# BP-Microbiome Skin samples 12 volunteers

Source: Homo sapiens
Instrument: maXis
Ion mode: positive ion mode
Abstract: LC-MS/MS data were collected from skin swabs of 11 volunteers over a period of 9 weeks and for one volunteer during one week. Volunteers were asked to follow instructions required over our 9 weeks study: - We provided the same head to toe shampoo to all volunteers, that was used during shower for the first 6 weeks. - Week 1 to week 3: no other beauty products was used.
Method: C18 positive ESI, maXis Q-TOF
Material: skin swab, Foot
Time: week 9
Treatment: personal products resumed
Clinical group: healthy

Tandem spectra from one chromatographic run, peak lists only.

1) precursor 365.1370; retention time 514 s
**over 30%** 365.1371 / 233.1196 / 170.0232 / 346.1711 / 298.8640 / 296.1449 / 82.9458 / 146.0134 / 347.3260 / 319.2888 / 182.8892
**10 to 30%** 255.9907 / 226.9629 / 135.1148 / 344.3869

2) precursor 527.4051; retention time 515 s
**over 30%** 177.1129 / 524.3585 / 519.3959 / 133.0846 / 89.0610 / 524.8666 / 485.3589 / 519.8878 / 384.2354 / 393.2474 / 102.0681 / 510.3751 / 527.3995 / 518.8907 / 111.1186 / 210.1171 / 90.9782 / 373.8132 / 384.7315 / 146.0903 / 221.1364 / 265.1682 / 283.1943 / 399.8332 / 510.8746 / 479.4079 / 239.1620 / 520.4968

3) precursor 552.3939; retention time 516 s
**over 30%** 133.0881 / 540.9037 / 552.3911 / 414.7677 / 541.3997 / 550.6298 / 431.5013 / 543.3865 / 177.1104 / 124.0818 / 537.4957 / 341.3319 / 252.1646 / 89.0596 / 298.1635 / 378.7994 / 115.0800 / 87.0454 / 273.1946 / 102.0651 / 117.0917 / 103.9049 / 395.0181 / 296.1930 / 243.1505 / 166.0856
**10 to 30%** 197.1026 / 184.8895

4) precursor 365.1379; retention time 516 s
**over 30%** 365.1420 / 184.8949 / 80.9485 / 320.8609 / 140.0699 / 88.9757 / 161.1325 / 322.9652 / 182.8920 / 90.9744 / 363.2426
**10 to 30%** 252.8801 / 298.8538 / 243.1071 / 175.0839 / 226.9540 / 347.3262 / 348.3161 / 147.1012
**up to 10%** 313.0431

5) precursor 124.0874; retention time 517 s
**over 30%** 124.0866
**10 to 30%** 117.3559

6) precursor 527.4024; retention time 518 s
**over 30%** 133.0897 / 519.9023 / 518.8967 / 384.2336 / 341.3478 / 524.3691 / 221.1331 / 232.8919 / 144.0790 / 89.0606 / 185.8962 / 177.1124 / 166.0931 / 524.9731 / 133.1073 / 140.0721 / 516.8111 / 519.4628 / 247.9755 / 283.1840 / 524.8651 / 218.9192 / 413.2633 / 390.7779 / 519.3840 / 237.1431 / 395.2232 / 408.9230

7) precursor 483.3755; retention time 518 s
**over 30%** 477.3387 / 340.2124 / 481.3695 / 377.2066 / 89.0608 / 133.0851 / 111.1182 / 295.6934 / 453.8209 / 243.1595 / 254.1428 / 475.3524 / 177.1282 / 341.3463 / 347.1776 / 463.2368 / 85.1033 / 218.9192 / 437.7588 / 199.0945 / 148.9877 / 226.9508 / 99.1182 / 340.7237 / 155.1800 / 211.2404 / 395.2706 / 418.7946

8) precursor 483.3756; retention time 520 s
**over 30%** 351.1986 / 177.1097 / 211.1311 / 481.3243 / 474.8510 / 102.0651 / 316.0324 / 475.8447 / 349.7231 / 476.8600 / 244.1369 / 261.8730 / 265.1581 / 314.2432 / 453.3000 / 477.3475 / 476.3652 / 477.3058 / 212.1485 / 309.2136 / 475.3635 / 175.0995 / 199.1281 / 212.1282 / 300.7776 / 340.2043 / 414.2715 / 483.3702

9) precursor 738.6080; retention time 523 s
**over 30%** 145.1226 / 738.6078 / 721.5780
**10 to 30%** 251.2138 / 736.2297 / 722.5717 / 340.7812 / 622.6970 / 365.1470 / 117.0912 / 146.1216 / 361.2989 / 289.2375 / 306.8242 / 339.2893 / 413.2655 / 433.3496 / 465.3662 / 720.7397 / 281.8811 / 467.9041 / 104.1016 / 516.3688 / 543.4065 / 545.0621 / 582.6074 / 719.9981 / 734.6393

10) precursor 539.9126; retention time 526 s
**over 30%** 173.1544 / 115.1116 / 117.0926 / 101.0955 / 231.1938 / 115.0733 / 234.1783
**10 to 30%** 116.9857 / 203.1627 / 270.2125 / 185.1381 / 116.1229 / 174.1624 / 233.1722 / 272.1964 / 290.2273 / 157.1201 / 511.8205 / 174.1457 / 262.1885 / 175.1313 / 522.4257 / 289.2355 / 178.1112 / 309.2208 / 249.2387 / 261.2141 / 81.0324

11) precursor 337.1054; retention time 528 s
**over 30%** 337.1029 / 207.1662 / 190.9004
**10 to 30%** 222.9110 / 316.0290 / 222.9377 / 207.0975 / 153.0847 / 268.0992 / 273.1944 / 240.2298 / 318.8625 / 225.0382 / 293.1522 / 239.2356 / 303.2997 / 120.9864 / 198.8534 / 266.0978 / 269.9250 / 335.3095 / 101.0573
**up to 10%** 184.8839 / 334.9747 / 155.0191

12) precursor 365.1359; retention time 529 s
**over 30%** 365.1390 / 298.1254 / 81.0718 / 250.9017 / 320.8783 / 254.9896 / 319.1252 / 161.0137 / 347.2776
**10 to 30%** 168.9413 / 170.9758 / 296.8568 / 198.8646 / 156.1374 / 184.8893 / 297.1788 / 317.7062 / 363.2043
**up to 10%** 298.8672 / 199.8217 / 234.2895

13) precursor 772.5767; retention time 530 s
**over 30%** 175.1342 / 173.1530 / 115.1111 / 117.0901 / 387.2765 / 174.1567 / 233.1771 / 286.0111 / 118.0978 / 433.0135 / 687.4879 / 241.1920 / 299.2432 / 289.2274 / 324.2952 / 626.7209 / 115.0822 / 184.0741 / 327.7698 / 769.0859 / 269.7258 / 631.5426 / 385.8069 / 101.0932 / 310.2283 / 399.2844 / 307.7473 / 769.5602

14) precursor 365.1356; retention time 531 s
**over 30%** 365.1358 / 190.9004 / 117.0954 / 347.3258 / 158.9633 / 162.9086 / 318.8766 / 179.0915 / 351.2417 / 196.8625 / 252.8776 / 171.1214
**10 to 30%** 184.8893 / 287.1250 / 305.8705 / 241.1457 / 347.7743 / 219.9322 / 346.9740 / 226.9448

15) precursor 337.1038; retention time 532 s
**over 30%** 337.1016 / 200.0073 / 320.2805 / 80.9465 / 224.9100 / 227.1485 / 135.0016 / 335.1599 / 319.2851 / 312.8565
**10 to 30%** 268.9559 / 302.8222 / 333.9422
**up to 10%** 300.8018 / 299.9646

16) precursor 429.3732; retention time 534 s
**over 30%** 429.3770 / 226.9536
**10 to 30%** 158.9595 / 159.9661 / 185.8882 / 244.1371 / 393.3413 / 427.2856 / 411.3911 / 111.1140 / 187.0772 / 149.0921 / 189.1384 / 412.3651 / 191.0323 / 224.9876 / 253.1962 / 125.0832 / 171.1110 / 316.8495 / 188.9007 / 364.3002 / 173.1401 / 267.1106 / 294.9351 / 95.0850 / 413.3773 / 189.0455

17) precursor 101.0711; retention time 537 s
**over 30%** 101.0584 / 101.0707 / 101.0933

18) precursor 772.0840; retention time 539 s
**over 30%** 173.1548 / 117.0895 / 175.1348 / 115.1102
**10 to 30%** 233.1812 / 272.1954 / 320.2521 / 367.1972 / 116.1144 / 347.2837 / 595.5617 / 191.9373 / 269.7143 / 311.2202 / 158.9645 / 285.0069 / 159.1350 / 497.3219 / 365.2760 / 88.9812 / 232.2038 / 157.1277 / 158.1260 / 216.1369 / 415.8627 / 243.1844 / 271.7244 / 465.3359

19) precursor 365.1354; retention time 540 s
**over 30%** 365.1308 / 252.8706 / 126.0657 / 80.9466 / 101.0593 / 184.8925 / 348.0712 / 263.1198 / 296.8604
**10 to 30%** 158.9671 / 343.9039 / 320.8643 / 349.2181 / 348.3234 / 297.8614 / 182.8892 / 348.2900
**up to 10%** 363.2728

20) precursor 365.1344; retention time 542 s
**over 30%** 365.1382 / 184.8893 / 168.0795 / 295.0989 / 296.8705 / 321.8727 / 140.0697 / 245.0853 / 228.9527 / 250.8797
**10 to 30%** 185.8881 / 251.0466 / 170.9654 / 298.8570 / 178.8974 / 226.9478 / 210.9978 / 226.9867 / 251.1253
**up to 10%** 208.1946 / 238.2220

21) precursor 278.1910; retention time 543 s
**over 30%** 205.0972 / 233.9032 / 193.1030 / 203.0806 / 210.9140 / 207.1146 / 141.9985 / 233.1316 / 204.0960 / 256.9074 / 218.1053 / 150.0281 / 117.0696
**10 to 30%** 237.8938

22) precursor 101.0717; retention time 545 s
**over 30%** 101.0706
**up to 10%** 98.9342

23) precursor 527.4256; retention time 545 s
**over 30%** 527.4290
**10 to 30%** 525.4042 / 434.7899 / 524.4075 / 339.2408 / 324.8037 / 365.2871 / 244.1773 / 525.6292
**up to 10%** 164.9320 / 328.7242 / 417.2378 / 191.9050 / 190.9086 / 199.0917 / 120.9863 / 226.9447 / 388.8389 / 460.7628 / 284.8188 / 284.8456 / 382.8412 / 482.6817 / 484.6534 / 509.3971 / 520.9498 / 524.5942 / 234.1829

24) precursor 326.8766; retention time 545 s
**over 30%** 158.9668 / 190.9058 / 258.8899 / 261.8924 / 242.8527
**10 to 30%** 238.8667 / 247.2466 / 281.9041
**up to 10%** 90.9743

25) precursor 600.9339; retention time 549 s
**over 30%** 173.1540 / 115.1115 / 233.1734 / 117.0904
**10 to 30%** 81.0296 / 598.4525 / 231.1942 / 347.2892 / 214.1553 / 272.1996 / 485.3496 / 249.2123 / 307.2570 / 175.1331 / 243.1758 / 369.2630 / 347.2840 / 298.7425 / 269.7263
**up to 10%** 118.0965 / 438.3386 / 235.9263 / 210.7668 / 241.2022 / 101.0950 / 191.1629 / 348.2860 / 594.9211

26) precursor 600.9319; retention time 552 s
**over 30%** 173.1526 / 115.1115 / 175.1312
**10 to 30%** 231.2029 / 117.0924 / 214.1535 / 243.1794 / 226.9525 / 291.2103 / 598.4562 / 301.7264 / 101.0946 / 90.9775 / 370.2698 / 487.3240 / 174.1516 / 272.2020 / 347.2782 / 89.0618 / 269.7232 / 337.7673 / 159.1441 / 350.2773 / 249.2057 / 185.1367 / 468.7381 / 175.0706 / 261.1979

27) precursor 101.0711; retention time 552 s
**over 30%** 101.0725

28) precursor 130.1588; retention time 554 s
**over 30%** 130.1604 / 111.0216
**10 to 30%** 120.0241 / 106.0127
**up to 10%** 109.0138 / 115.9666 / 116.9771 / 101.1212

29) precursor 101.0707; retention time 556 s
**over 30%** 101.0729 / 98.5076
**10 to 30%** 88.7095

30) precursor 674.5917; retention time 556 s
**over 30%** 674.5960 / 283.2653 / 287.8834 / 671.4988 / 152.9716 / 81.0288 / 309.2823 / 363.3180 / 370.9205 / 117.0932 / 310.2774 / 215.1268 / 192.1577 / 281.2456 / 468.7641 / 441.2972 / 508.3231 / 337.9172 / 550.7479 / 173.1532 / 360.0365 / 450.1315 / 281.2804 / 469.3238 / 672.4886 / 107.9661 / 627.7018 / 215.1764

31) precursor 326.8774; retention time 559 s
**over 30%** 158.9645 / 90.9757
**10 to 30%** 187.1098 / 281.8976 / 258.8867 / 325.2626 / 280.8405 / 156.8287 / 159.9686 / 284.9128 / 325.1909 / 227.1036 / 160.9633 / 294.2287 / 216.9169 / 261.9021 / 311.2130 / 215.8798 / 279.9052
**up to 10%** 285.9069 / 284.8289 / 142.1762 / 159.0296

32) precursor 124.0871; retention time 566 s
**over 30%** 124.0873
**10 to 30%** 110.1168

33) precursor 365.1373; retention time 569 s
**over 30%** 226.9553 / 365.1366 / 151.1029 / 184.8887
**10 to 30%** 163.0738 / 79.8877 / 97.1001 / 80.9466 / 295.0923 / 324.3636 / 349.2480 / 363.2009 / 200.8658 / 298.8626 / 228.9529 / 245.0762 / 90.9744 / 160.9735 / 285.2151 / 197.0608
**up to 10%** 284.2223 / 259.8186

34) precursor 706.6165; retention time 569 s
**over 30%** 706.6181 / 255.2339 / 283.2628 / 191.1259 / 269.2478 / 286.0181
**10 to 30%** 273.1190 / 342.7816 / 307.0854 / 669.4385 / 306.8416 / 702.9721 / 301.2781 / 370.8558 / 205.0487 / 704.5826 / 190.8951 / 222.1461 / 425.2761 / 256.2327 / 300.9124 / 253.1964 / 505.3206 / 299.8651 / 130.9148 / 259.2005 / 371.1698 / 337.1177

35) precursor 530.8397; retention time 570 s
**over 30%** 158.9651 / 380.0149 / 460.9293 / 161.0768 / 230.0911 / 281.1604 / 142.9391 / 226.9522 / 283.8870 / 347.8002 / 392.9029 / 184.8893 / 177.1124 / 252.8641 / 460.7501 / 528.8748 / 262.1338 / 296.8622 / 316.8140 / 417.8066 / 482.7736 / 190.9004 / 200.9671 / 471.3285
**10 to 30%** 362.9275 / 443.3416 / 262.8617 / 297.8680

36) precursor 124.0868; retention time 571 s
**over 30%** 124.0874
**up to 10%** 113.0248

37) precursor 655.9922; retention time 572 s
**over 30%** 173.1520 / 115.1112 / 101.0952 / 281.2415 / 249.2036 / 231.1961 / 299.2373 / 102.1011 / 233.1708 / 117.0851 / 276.7279 / 395.2863 / 262.7069 / 365.2871 / 541.4103 / 327.7639 / 316.9200 / 443.8396 / 290.7235 / 116.1155 / 175.1359 / 217.9232 / 269.7169 / 328.2642 / 652.5617 / 203.1740 / 250.2093 / 350.8095

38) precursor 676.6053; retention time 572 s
**over 30%** 283.2638 / 676.6042 / 269.2464 / 284.2719 / 256.2418 / 115.1118 / 302.8047
**10 to 30%** 133.0912 / 373.1865 / 174.1564 / 228.9015 / 255.2272 / 674.4670 / 200.9585 / 284.8115 / 285.2651 / 309.2836 / 89.0581 / 268.1967 / 281.2369 / 632.4020 / 296.2781 / 507.8523 / 674.9989 / 253.2150 / 342.9715 / 142.9428 / 402.7716

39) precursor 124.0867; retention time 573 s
**over 30%** 124.0881
**up to 10%** 77.0787

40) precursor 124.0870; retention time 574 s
**over 30%** 124.0882
**up to 10%** 105.9534

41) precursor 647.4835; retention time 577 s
**over 30%** 645.5126 / 644.5137 / 407.3130 / 115.1138 / 645.4531 / 252.8900 / 117.0935 / 173.1745 / 90.9783 / 234.0163 / 99.0769 / 514.6950 / 97.0982 / 269.2435 / 301.2129 / 283.2714
**10 to 30%** 279.0982 / 463.3879 / 464.3896 / 344.7972 / 233.1736 / 300.8301 / 441.7744 / 550.8984 / 367.9639 / 184.8898 / 189.1525 / 298.2772

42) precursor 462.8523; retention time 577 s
**over 30%** 226.9533 / 174.0782 / 113.1350 / 180.9162 / 352.8613 / 290.1687 / 90.9770 / 184.8871 / 348.8658 / 296.8677 / 210.8857 / 120.9888 / 212.8910 / 160.9662 / 421.3584 / 158.9603 / 331.0652 / 190.9063 / 461.2206 / 387.1249 / 393.7948
**10 to 30%** 297.2823 / 461.2505 / 292.8908 / 302.8263 / 346.7786 / 256.8762 / 252.8773

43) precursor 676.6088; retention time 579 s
**over 30%** 283.2636 / 255.2324 / 676.6030 / 284.8138 / 270.2533 / 269.2511 / 244.1808
**10 to 30%** 241.0041 / 297.2773 / 621.8792 / 157.0805 / 337.1070 / 190.9062 / 675.0260 / 127.1484 / 353.7990 / 470.7036 / 159.1402 / 175.1577 / 215.1680 / 607.3703 / 115.1144 / 184.1632 / 207.0234 / 383.1570 / 533.2184 / 250.8801 / 502.3313

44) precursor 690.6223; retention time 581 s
**over 30%** 283.2624 / 690.6240 / 284.2659 / 117.0943 / 269.2508 / 226.9520 / 216.9232 / 241.2032 / 134.0933 / 298.7372 / 333.1839 / 410.2756 / 452.5480 / 487.3233
**10 to 30%** 271.3284 / 342.7771 / 284.8275 / 115.1108 / 174.1606 / 107.9684 / 231.1995 / 157.1204 / 173.1587 / 429.2787 / 158.0212 / 311.2962 / 350.8699 / 331.1152

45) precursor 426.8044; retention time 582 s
**over 30%** 80.9502 / 156.0756 / 271.8755 / 258.8846 / 280.8943 / 277.8938 / 101.0615 / 242.8408 / 252.8867 / 232.9196 / 219.1344 / 243.9356 / 259.8797 / 313.1735 / 384.8036 / 216.9212 / 364.1869 / 425.2805 / 185.8884 / 190.9447 / 261.0796
**10 to 30%** 190.9035 / 388.8084
**up to 10%** 230.0976

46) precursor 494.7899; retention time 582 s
**over 30%** 158.9626 / 112.1202 / 210.1126 / 289.2380 / 326.0308 / 183.0615 / 127.1462 / 302.0966 / 479.4823 / 90.9775 / 244.8461 / 346.7932 / 302.1830 / 245.8986 / 269.9614 / 226.9482 / 117.0633 / 183.2149 / 191.0958 / 429.0275 / 176.9762 / 449.3752
**10 to 30%** 326.8821 / 389.8675 / 268.9564 / 378.8179 / 120.9887 / 161.1780

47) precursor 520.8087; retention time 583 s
**over 30%** 216.9239 / 226.9483 / 184.8895 / 298.3475 / 518.8292 / 89.0601 / 190.9017 / 431.2246 / 158.9648 / 404.7454 / 295.9330 / 90.9756 / 254.7963 / 82.0269 / 277.8438 / 218.0790 / 495.3911 / 507.8843 / 452.8140 / 473.0611 / 240.9638 / 270.3206 / 120.9843 / 262.8329 / 242.8870 / 304.8148 / 308.8331 / 350.8956

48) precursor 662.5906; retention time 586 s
**over 30%** 283.2616 / 298.7432 / 326.8827 / 115.1111 / 655.9866
**10 to 30%** 173.1565 / 660.5081 / 269.7228 / 190.9059 / 269.2493 / 284.2660 / 90.9763 / 108.0839 / 117.0905 / 256.2371 / 657.0182 / 659.0427 / 419.8612 / 487.4323 / 658.9610 / 301.2227 / 99.0787 / 310.2459 / 660.5797 / 380.9495 / 659.4850 / 192.9025 / 231.1931

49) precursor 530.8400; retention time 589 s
**over 30%** 226.9534 / 203.0608 / 261.9247 / 247.0906 / 240.9668 / 120.9930 / 170.9733 / 294.1675 / 313.2083 / 294.9283 / 296.9426 / 329.0417 / 360.8292 / 327.0542 / 394.8639 / 180.8918 / 352.8121 / 270.0656 / 362.9255 / 208.8866 / 305.1653
**10 to 30%** 131.1036 / 158.9692 / 250.8798 / 357.8635 / 343.7785 / 363.9474 / 414.7770

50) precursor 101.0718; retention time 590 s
**over 30%** 101.0703
**10 to 30%** 100.0845 / 101.1474 / 101.1914

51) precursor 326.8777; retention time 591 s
**over 30%** 90.9763 / 158.9645 / 139.1515 / 208.9158 / 325.2379 / 261.9314 / 111.1162 / 151.8919 / 325.1591 / 137.0606
**10 to 30%** 325.2773 / 233.8975 / 176.9777 / 261.8864
